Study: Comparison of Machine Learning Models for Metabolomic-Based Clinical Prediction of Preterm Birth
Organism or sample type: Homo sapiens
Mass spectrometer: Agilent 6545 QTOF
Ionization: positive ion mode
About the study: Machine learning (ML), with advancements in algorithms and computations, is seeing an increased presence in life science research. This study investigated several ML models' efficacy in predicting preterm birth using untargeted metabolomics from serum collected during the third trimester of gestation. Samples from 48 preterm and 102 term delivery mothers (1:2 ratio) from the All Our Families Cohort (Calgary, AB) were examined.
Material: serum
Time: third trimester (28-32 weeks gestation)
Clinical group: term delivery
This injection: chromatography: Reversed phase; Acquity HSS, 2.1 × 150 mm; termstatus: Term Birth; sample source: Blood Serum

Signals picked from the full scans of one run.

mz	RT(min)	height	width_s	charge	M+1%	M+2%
563.357	10.24	5.4e3	12	2	53	-
522.354	10.25	4.6e3	4	1	22	-
90.507	10.28	7.6e3	164	-	-	-
424.271	10.30	6.5e3	10	2	43	-
541.344	10.32	7.3e3	12	1	15	-
480.307	10.34	3.9e3	4	1	22	-
235.169	10.36	3.8e4	3	1	12	1
178.088	10.36	4.4e3	4	2	21	-
591.406	10.36	4.1e3	9	-	-	-
194.593	10.37	8.7e3	4	2	20	-
309.206	10.37	4.4e4	3	1	12	1
331.187	10.37	1.3e4	3	1	15	-
553.334	10.40	9.3e4	3	1	22	3
531.352	10.40	5.5e3	3	1	21	10
519.331	10.43	6.7e3	14	-	-	-
402.258	10.43	3.8e3	11	2	38	-
269.208	10.44	2.9e4	4	1	11	1
781.527	10.44	3.7e3	9	-	-	-
522.355	10.45	5.9e4	5	1	20	2
544.336	10.45	1.8e4	5	1	20	3
313.234	10.45	1.5e4	4	1	12	-
280.654	10.45	7.1e3	5	2	30	-
357.260	10.46	6.3e3	4	1	16	-
481.277	10.49	1.1e5	3	1	19	2
504.351	10.49	4.2e3	3	1	26	-
459.294	10.50	4.0e3	3	1	25	-
476.320	10.50	3.7e3	3	1	21	-
299.161	10.50	1.4e4	3	1	10	-
322.236	10.50	5.6e3	3	1	16	-
497.318	10.55	7.5e3	12	-	-	-
737.501	10.56	4.2e3	10	-	-	-
365.135	10.62	7.0e3	8	-	-	-
475.305	10.62	7.0e3	12	2	43	-
277.179	10.66	1.2e4	4	1	14	-
421.231	10.66	5.3e3	3	1	13	-
178.580	10.66	5.2e3	4	2	24	-
570.365	10.70	4.2e3	13	-	-	-
453.292	10.77	5.5e3	12	-	-	-
281.172	10.81	3.5e4	3	1	9	1
548.352	10.84	4.8e3	12	2	52	-
431.279	10.87	3.7e3	13	2	39	-
379.187	10.88	8.3e3	3	1	18	-
291.229	10.90	1.9e4	4	1	14	-
495.292	10.92	5.2e3	3	1	22	-
526.339	10.93	4.7e3	12	1	18	-
301.141	10.94	1.0e5	4	1	11	1
149.023	10.94	4.5e3	4	1	11	-
331.187	11.01	5.8e4	3	1	13	1
379.187	11.02	8.7e3	5	-	-	-
504.326	11.05	4.1e3	13	-	-	-
349.176	11.06	1.4e4	4	1	16	2
283.223	11.12	3.8e3	5	1	14	-
482.314	11.24	3.6e3	12	-	-	-
327.228	11.46	4.4e3	4	1	19	-
723.427	11.47	5.6e3	2	1	26	6
309.202	11.78	7.2e3	3	1	13	-
144.982	12.00	8.1e3	58	-	-	-
437.287	12.04	4.2e4	3	1	18	2
367.188	12.04	1.1e4	4	1	15	33
459.268	12.04	6.2e3	3	1	27	5
385.166	12.20	1.1e4	3	1	18	33
373.210	12.20	4.5e3	5	1	23	-
329.246	12.20	4.2e3	3	1	23	-
494.565	12.23	9.7e3	7	1	27	-
352.177	12.26	4.5e3	5	1	20	35
305.246	12.36	5.1e3	4	1	20	-
361.166	12.36	2.4e4	5	1	15	27
184.985	12.43	5.3e3	6	-	-	-
682.363	12.44	2.1e4	3	1	26	4
659.287	12.46	1.7e4	4	1	23	4
337.166	12.47	1.7e4	7	1	14	32
727.273	12.47	4.5e3	2	1	28	-
463.338	12.48	4.7e3	4	1	24	-
535.396	12.49	8.3e3	3	1	23	6
522.596	12.51	2.2e4	8	1	28	-
509.380	12.51	7.0e3	2	1	23	-
184.985	12.61	5.0e3	20	-	-	-
363.182	12.73	4.1e3	3	1	19	37
550.628	12.86	1.8e4	10	1	29	4
513.351	12.95	5.5e3	3	1	26	-
561.412	12.95	3.0e4	3	1	22	-
491.369	12.95	1.2e4	3	1	20	-
583.393	12.95	7.3e3	3	1	27	-
537.411	12.96	5.3e3	2	1	24	-
563.428	12.98	1.3e5	3	1	28	3
585.410	12.98	3.7e4	3	1	23	3
607.391	12.98	4.5e3	3	1	28	9
513.351	13.11	6.2e3	4	1	21	-
535.396	13.12	5.3e3	3	1	26	-
491.370	13.12	2.0e4	4	1	20	3
563.428	13.13	7.8e4	3	1	25	3
585.410	13.13	2.8e4	3	1	24	3
380.208	13.17	4.0e3	9	1	20	34
617.474	14.07	1.0e4	3	1	29	7
519.401	14.08	9.4e3	3	1	26	5
423.250	14.09	1.6e4	5	1	18	31
146.980	14.36	3.8e3	89	-	-	-
144.982	14.43	8.4e3	93	-	-	-
585.269	14.57	1.5e4	5	1	26	5
675.675	14.67	4.8e3	4	1	38	8
338.342	14.68	2.3e5	5	1	20	1
99.969	14.74	6.2e3	15	-	-	-
184.986	14.75	3.3e4	14	1	4	31
100.956	14.75	5.3e3	12	-	-	-
139.987	14.75	4.5e3	13	-	-	-
90.507	14.75	2.8e4	8	-	-	-
201.976	14.75	1.8e4	10	-	-	-
98.961	14.75	1.7e4	11	-	-	-
143.959	14.75	1.4e4	13	-	-	-
69.994	14.75	1.1e4	8	-	-	-
203.971	14.75	5.8e3	11	1	8	11
145.954	14.75	5.0e3	14	1	8	-
284.910	14.75	4.3e3	9	-	-	-
114.956	14.75	4.2e3	13	-	-	-
140.995	14.76	4.5e3	14	-	-	-
91.504	14.76	1.0e4	9	-	-	-
243.884	14.76	6.2e3	9	-	-	-
70.991	14.76	4.5e3	8	-	-	-
281.247	14.83	4.5e3	9	1	18	-
653.427	14.93	4.5e3	13	-	-	-
